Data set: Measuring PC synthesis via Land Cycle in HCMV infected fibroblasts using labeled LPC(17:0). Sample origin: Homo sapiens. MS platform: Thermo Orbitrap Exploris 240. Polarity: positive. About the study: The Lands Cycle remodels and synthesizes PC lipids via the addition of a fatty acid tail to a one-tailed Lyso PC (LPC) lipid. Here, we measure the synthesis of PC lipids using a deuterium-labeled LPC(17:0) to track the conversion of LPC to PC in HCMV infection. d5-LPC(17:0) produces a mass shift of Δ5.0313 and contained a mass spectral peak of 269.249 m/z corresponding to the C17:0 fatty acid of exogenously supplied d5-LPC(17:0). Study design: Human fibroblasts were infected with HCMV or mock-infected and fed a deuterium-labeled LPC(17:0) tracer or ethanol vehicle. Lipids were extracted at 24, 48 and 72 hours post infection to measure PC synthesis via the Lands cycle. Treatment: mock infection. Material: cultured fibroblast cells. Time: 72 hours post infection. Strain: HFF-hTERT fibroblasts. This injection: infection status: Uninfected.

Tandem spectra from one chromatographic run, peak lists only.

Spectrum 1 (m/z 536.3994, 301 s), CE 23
m/z	abundance (%)
104.107	31
129.166	4
154.934	4
184.073	25
239.035	4
281.052	5
299.062	16
453.852	3
477.288	6
478.295	17
503.107	6
536.407	100

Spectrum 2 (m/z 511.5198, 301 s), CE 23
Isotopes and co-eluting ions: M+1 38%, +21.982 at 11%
m/z	abundance (%)
104.107	100
105.110	44
157.089	45
178.945	37
184.073	65
241.231	38
287.019	46
297.267	41
326.057	45
330.062	38
362.181	50
493.351	60

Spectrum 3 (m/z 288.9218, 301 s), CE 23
m/z	abundance (%)
55.996	9
90.977	28
220.935	26
229.174	10
256.264	100
257.267	23

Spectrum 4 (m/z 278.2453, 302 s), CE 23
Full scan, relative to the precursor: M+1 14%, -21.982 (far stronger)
m/z	abundance (%)
82.054	40
106.135	48
149.023	100
248.758	40

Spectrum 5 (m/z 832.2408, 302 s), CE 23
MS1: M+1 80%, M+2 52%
m/z	abundance (%)
134.835	7
204.036	7
221.085	13
225.042	8
239.095	19
253.850	7
281.052	11
299.062	27
355.070	100
415.036	14
416.153	7
429.089	21
472.790	7
503.105	10
545.013	7
629.132	7
813.110	8

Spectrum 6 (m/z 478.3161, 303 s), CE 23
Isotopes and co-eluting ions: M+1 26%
m/z	abundance (%)
51.055	73
91.934	100
147.862	73
155.985	80
199.201	91
225.928	76
243.058	76
344.690	87

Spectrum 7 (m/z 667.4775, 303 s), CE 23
m/z	abundance (%)
172.882	9
177.113	10
184.073	100
221.138	10
667.475	27

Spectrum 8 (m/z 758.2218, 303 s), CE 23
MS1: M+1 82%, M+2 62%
m/z	abundance (%)
149.045	5
167.056	11
184.073	8
202.089	6
221.085	16
225.043	14
239.095	17
281.051	31
283.264	13
295.103	8
299.062	100
341.019	11
355.070	44
359.029	46
415.037	44
429.089	55
503.107	47
758.219	7

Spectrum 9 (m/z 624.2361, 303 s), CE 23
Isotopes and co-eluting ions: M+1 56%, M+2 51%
m/z	abundance (%)
89.060	100
102.935	27
133.086	67
177.112	52
180.887	29
184.073	62
221.139	40
249.740	30
295.104	43
320.793	33
369.121	39
411.055	39
583.090	30

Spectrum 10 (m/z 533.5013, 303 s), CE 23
m/z	abundance (%)
143.983	11
314.282	11
392.325	100
432.303	11
490.993	10

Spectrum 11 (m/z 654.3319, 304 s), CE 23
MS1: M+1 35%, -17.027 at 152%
m/z	abundance (%)
89.987	13
113.896	12
145.087	10
184.073	100
241.863	11
391.907	11
622.405	13

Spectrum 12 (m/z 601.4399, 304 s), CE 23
m/z	abundance (%)
133.086	100
177.113	96
184.805	22
185.918	21
199.125	33
221.138	60
235.858	25
290.907	25
313.096	22
313.331	22

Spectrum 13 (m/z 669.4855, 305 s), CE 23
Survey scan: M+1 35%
m/z	abundance (%)
176.015	2
184.073	100
202.929	3
205.866	3
217.839	3
268.208	3
320.714	2
344.723	3
393.979	3
552.421	2
568.110	3
593.125	2
595.981	3
669.486	47

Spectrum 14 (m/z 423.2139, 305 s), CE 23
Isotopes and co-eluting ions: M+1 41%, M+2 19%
m/z	abundance (%)
89.060	3
97.057	3
123.962	3
153.821	3
305.224	3
310.737	3
389.349	3
423.214	100

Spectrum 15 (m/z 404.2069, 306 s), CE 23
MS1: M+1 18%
m/z	abundance (%)
58.039	100
80.067	98
116.864	85
136.949	89
148.810	93
189.939	94

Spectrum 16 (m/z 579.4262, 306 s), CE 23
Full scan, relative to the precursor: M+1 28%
m/z	abundance (%)
133.086	100
177.112	95
184.074	36
199.124	43
221.139	51
253.036	39
297.686	35

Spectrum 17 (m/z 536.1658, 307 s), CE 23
m/z	abundance (%)
73.011	23
90.115	25
104.107	84
184.073	38
219.813	22
244.297	23
281.052	38
299.063	100
369.301	29
417.975	27

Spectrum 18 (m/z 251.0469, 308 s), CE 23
m/z	abundance (%)
75.044	3
117.091	4
135.081	9
166.905	2
251.047	100

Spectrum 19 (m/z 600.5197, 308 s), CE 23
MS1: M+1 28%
m/z	abundance (%)
85.095	83
184.074	93
266.265	81
600.517	100

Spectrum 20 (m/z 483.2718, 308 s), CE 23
m/z	abundance (%)
89.059	88
121.111	90
133.086	83
152.977	100
154.054	90
327.201	81
449.838	78

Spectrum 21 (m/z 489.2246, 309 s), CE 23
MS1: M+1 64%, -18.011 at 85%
m/z	abundance (%)
218.959	3
220.794	3
246.896	3
303.242	3
384.917	3
418.997	3
489.225	100

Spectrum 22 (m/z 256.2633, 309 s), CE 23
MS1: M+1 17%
m/z	abundance (%)
256.263	100

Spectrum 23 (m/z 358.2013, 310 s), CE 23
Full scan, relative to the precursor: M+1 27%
m/z	abundance (%)
271.801	64
358.201	100

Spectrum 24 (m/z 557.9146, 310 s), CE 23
m/z	abundance (%)
133.086	67
141.947	51
177.113	66
195.866	45
202.089	98
417.336	100
437.188	55
471.317	54
541.393	93
542.395	57

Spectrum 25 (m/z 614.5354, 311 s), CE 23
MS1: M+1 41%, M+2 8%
m/z	abundance (%)
89.060	41
102.128	100
133.086	77
162.989	37
184.074	66
200.237	38
221.140	50
323.816	44
358.068	52
415.256	47
566.134	39
594.166	34

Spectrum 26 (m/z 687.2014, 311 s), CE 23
m/z	abundance (%)
177.112	18
184.074	33
184.818	12
202.089	22
287.693	14
299.295	19
343.321	19
357.068	19
358.069	16
429.089	14
430.091	57
431.087	69
432.086	100
459.279	15
551.313	13
669.515	56
670.520	36
687.202	77

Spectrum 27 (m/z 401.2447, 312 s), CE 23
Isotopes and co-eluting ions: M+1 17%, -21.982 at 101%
m/z	abundance (%)
63.892	4
104.052	3
114.088	4
294.770	4
401.245	100

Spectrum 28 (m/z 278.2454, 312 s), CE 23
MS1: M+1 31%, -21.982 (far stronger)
m/z	abundance (%)
70.015	6
232.029	5
237.819	5
278.245	100

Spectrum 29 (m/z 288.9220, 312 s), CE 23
m/z	abundance (%)
79.911	42
90.976	90
95.046	42
155.172	39
202.089	80
220.935	100
236.924	40
256.264	89
257.267	66

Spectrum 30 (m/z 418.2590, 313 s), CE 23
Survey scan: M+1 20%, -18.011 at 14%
m/z	abundance (%)
67.084	55
83.003	52
99.872	54
202.089	100
212.768	51
214.091	58
262.329	53
266.264	65

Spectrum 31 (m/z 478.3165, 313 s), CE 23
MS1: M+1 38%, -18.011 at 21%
m/z	abundance (%)
67.038	87
96.066	86
252.922	81
285.717	100
308.275	83

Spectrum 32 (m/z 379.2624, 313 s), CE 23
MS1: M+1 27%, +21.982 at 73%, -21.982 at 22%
m/z	abundance (%)
74.901	8
83.937	8
88.879	7
106.868	8
120.116	7
139.123	8
190.970	7
202.066	17
349.829	9
379.260	100

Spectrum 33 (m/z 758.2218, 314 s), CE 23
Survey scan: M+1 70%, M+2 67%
m/z	abundance (%)
149.045	10
167.056	7
184.074	12
221.085	14
225.043	6
239.095	27
281.051	29
295.103	8
299.062	100
334.848	5
341.019	6
355.070	37
359.028	36
369.123	5
415.036	43
429.089	58
503.107	61
758.231	4

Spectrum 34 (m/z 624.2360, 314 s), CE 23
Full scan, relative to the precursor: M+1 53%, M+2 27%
m/z	abundance (%)
74.888	91
76.912	84
185.154	97
213.851	93
295.104	86
327.258	89
384.227	100
511.440	90
527.718	94

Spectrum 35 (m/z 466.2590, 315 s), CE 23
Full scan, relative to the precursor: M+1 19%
m/z	abundance (%)
64.975	86
113.055	100
118.889	84
277.833	88
327.042	96

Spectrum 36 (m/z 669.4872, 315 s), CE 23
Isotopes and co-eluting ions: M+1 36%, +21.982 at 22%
m/z	abundance (%)
88.035	5
104.008	5
126.903	5
147.115	5
184.073	100
502.397	5
565.607	5
669.484	45

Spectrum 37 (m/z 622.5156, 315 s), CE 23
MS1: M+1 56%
m/z	abundance (%)
90.111	4
116.987	4
143.172	4
184.073	25
192.777	4
275.843	4
440.073	4
576.163	4
622.515	100

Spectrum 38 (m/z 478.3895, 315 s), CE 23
m/z	abundance (%)
52.617	77
53.679	74
55.405	89
71.243	82
84.110	80
148.546	72
230.419	82
284.903	100

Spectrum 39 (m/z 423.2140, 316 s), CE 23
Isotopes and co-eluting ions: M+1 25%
m/z	abundance (%)
61.947	3
63.043	3
205.955	3
299.107	3
423.214	100

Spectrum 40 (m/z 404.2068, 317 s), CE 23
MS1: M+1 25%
m/z	abundance (%)
145.035	100
310.340	97
321.254	94
351.683	90

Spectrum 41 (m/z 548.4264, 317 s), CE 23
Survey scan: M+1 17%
m/z	abundance (%)
59.731	86
62.444	94
64.689	100
75.793	95
103.894	90
317.781	94

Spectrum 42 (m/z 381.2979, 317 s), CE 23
m/z	abundance (%)
81.893	5
116.935	5
116.991	5
202.066	7
336.977	4
381.297	100

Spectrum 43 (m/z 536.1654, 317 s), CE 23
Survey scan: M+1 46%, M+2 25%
m/z	abundance (%)
95.007	24
167.054	22
179.001	22
264.288	23
281.050	29
299.062	100
402.977	23
415.036	39
418.909	23
437.189	25
503.105	45
519.141	28

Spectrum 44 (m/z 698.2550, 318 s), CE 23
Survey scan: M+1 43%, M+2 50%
m/z	abundance (%)
160.164	23
166.886	22
184.073	100
239.095	52
258.990	23
274.739	23
295.103	52
295.791	23
369.122	38
456.061	23
456.453	25
484.819	25
544.716	24
665.457	39

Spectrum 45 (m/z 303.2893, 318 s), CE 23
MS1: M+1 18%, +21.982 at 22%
m/z	abundance (%)
88.978	58
93.989	45
126.953	50
204.784	40
205.874	41
237.134	100

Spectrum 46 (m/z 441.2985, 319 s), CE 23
m/z	abundance (%)
63.893	11
79.920	10
219.913	13
257.192	10
322.227	10
383.787	13
441.295	100

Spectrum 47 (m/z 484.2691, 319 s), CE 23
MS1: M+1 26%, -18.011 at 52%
m/z	abundance (%)
59.886	16
89.060	16
187.242	16
375.216	16
383.386	16
452.426	15
472.736	16
472.778	20
484.276	100

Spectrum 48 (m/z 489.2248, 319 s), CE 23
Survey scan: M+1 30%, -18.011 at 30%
m/z	abundance (%)
58.054	3
71.080	3
74.942	3
90.967	3
109.851	3
114.881	3
131.910	3
134.034	3
141.936	3
159.183	3
222.791	3
228.924	3
244.843	3
395.226	3
433.248	3
489.225	100

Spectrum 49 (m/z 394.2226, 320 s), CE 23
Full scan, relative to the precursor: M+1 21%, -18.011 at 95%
m/z	abundance (%)
65.067	97
94.109	98
146.950	96
218.954	100
328.294	85

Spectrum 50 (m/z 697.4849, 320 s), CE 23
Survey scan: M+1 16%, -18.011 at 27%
m/z	abundance (%)
85.886	12
167.159	12
176.230	12
184.074	100
188.168	13
241.106	13
281.153	11
446.868	13
452.376	13
478.074	15
663.800	13
665.457	31

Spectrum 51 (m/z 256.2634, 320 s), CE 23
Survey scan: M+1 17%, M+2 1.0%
m/z	abundance (%)
256.263	100

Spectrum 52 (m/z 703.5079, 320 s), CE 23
m/z	abundance (%)
177.112	39
184.073	100
221.138	36
243.152	15
341.340	15
460.677	11
522.478	12

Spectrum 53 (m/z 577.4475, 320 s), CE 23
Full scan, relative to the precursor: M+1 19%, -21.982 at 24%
m/z	abundance (%)
312.066	50
318.220	54
323.292	50
348.227	60
355.071	100
418.304	50

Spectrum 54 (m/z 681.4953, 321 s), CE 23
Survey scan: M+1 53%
m/z	abundance (%)
177.112	63
184.073	100
199.125	31
221.139	52
237.220	19
280.217	17
341.342	32
353.218	22
681.486	56

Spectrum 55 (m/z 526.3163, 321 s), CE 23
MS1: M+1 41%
m/z	abundance (%)
127.872	58
308.061	51
327.202	100
380.855	52
495.440	52

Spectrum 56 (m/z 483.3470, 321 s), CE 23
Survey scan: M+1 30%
m/z	abundance (%)
91.931	16
94.873	18
94.960	16
96.923	16
124.075	16
167.084	20
240.256	16
309.230	18
427.285	60
483.342	100

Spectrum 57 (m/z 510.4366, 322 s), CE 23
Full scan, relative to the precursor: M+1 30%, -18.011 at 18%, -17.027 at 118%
m/z	abundance (%)
89.060	63
114.867	32
133.086	85
184.073	46
283.176	36
493.410	100

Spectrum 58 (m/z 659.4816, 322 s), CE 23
m/z	abundance (%)
155.099	36
177.112	100
199.125	59
221.139	83
365.101	26

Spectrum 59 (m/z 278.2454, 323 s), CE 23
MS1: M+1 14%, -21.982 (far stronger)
m/z	abundance (%)
80.955	9
272.958	9
278.245	100

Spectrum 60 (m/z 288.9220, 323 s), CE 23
m/z	abundance (%)
165.099	32
205.212	36
220.935	100
245.248	30
254.924	32
256.264	68
257.031	32

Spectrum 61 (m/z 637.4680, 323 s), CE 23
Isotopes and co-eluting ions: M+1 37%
m/z	abundance (%)
133.086	100
177.112	72
184.073	31
191.982	15
199.125	29
221.139	47
243.152	18
265.165	26
312.246	15
341.341	14
347.096	14
371.315	14
377.807	17
450.399	14

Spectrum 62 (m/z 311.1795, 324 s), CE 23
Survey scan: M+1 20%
m/z	abundance (%)
80.025	97
113.057	100

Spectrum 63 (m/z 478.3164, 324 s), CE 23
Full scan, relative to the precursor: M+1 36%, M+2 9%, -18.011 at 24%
m/z	abundance (%)
58.068	100
167.914	86
177.051	83
188.911	85
210.188	77
227.884	82

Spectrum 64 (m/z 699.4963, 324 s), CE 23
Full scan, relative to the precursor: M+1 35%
m/z	abundance (%)
155.171	3
184.073	100
221.085	3
239.095	3
369.120	4
370.125	3
486.950	3
584.423	4
699.495	32

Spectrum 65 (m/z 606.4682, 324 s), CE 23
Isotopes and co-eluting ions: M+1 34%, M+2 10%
m/z	abundance (%)
133.086	47
142.069	37
168.208	40
173.154	100
462.877	37
532.262	42

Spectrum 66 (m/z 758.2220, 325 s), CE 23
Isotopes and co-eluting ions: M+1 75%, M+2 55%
m/z	abundance (%)
91.057	5
149.045	8
167.056	13
184.073	13
202.066	7
221.085	13
225.043	10
239.095	19
281.052	29
295.104	9
299.062	100
341.019	6
355.070	35
359.029	31
415.036	32
429.089	60
503.107	53
758.223	8

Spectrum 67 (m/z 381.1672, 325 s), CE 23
m/z	abundance (%)
51.049	3
72.957	2
137.933	3
202.066	5
218.976	3
318.144	2
381.167	100

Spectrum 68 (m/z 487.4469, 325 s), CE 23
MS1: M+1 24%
m/z	abundance (%)
55.347	95
66.570	100
100.700	93
225.594	91
321.335	98
351.074	91
364.488	96
389.798	95

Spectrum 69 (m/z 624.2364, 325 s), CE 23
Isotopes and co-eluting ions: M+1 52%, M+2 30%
m/z	abundance (%)
75.886	83
80.072	78
124.122	83
195.109	79
197.151	79
221.083	93
290.934	80
395.349	76
572.270	100

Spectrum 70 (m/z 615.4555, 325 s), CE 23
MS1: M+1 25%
m/z	abundance (%)
133.086	100
177.112	82
199.125	27
221.139	35
230.822	12
239.148	13
263.150	12
294.291	15
309.191	17
313.772	13
327.407	12
384.297	13
390.083	13

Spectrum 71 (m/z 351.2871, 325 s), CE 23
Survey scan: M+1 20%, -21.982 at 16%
m/z	abundance (%)
73.957	2
90.977	3
92.987	2
94.919	2
134.974	2
137.164	2
279.026	2
287.257	2
309.034	2
351.287	100

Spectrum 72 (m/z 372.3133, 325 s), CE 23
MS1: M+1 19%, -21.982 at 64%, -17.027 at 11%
m/z	abundance (%)
107.131	2
116.107	3
131.955	3
134.868	3
208.093	3
311.294	5
354.337	5
356.069	4
372.313	100

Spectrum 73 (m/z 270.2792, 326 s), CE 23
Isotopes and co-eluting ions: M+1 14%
m/z	abundance (%)
60.976	1
254.031	2
270.279	100

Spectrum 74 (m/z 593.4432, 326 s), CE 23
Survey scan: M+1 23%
m/z	abundance (%)
133.086	100
139.011	20
148.822	20
177.104	20
177.112	100
202.066	38
221.139	70
325.283	22
402.970	20
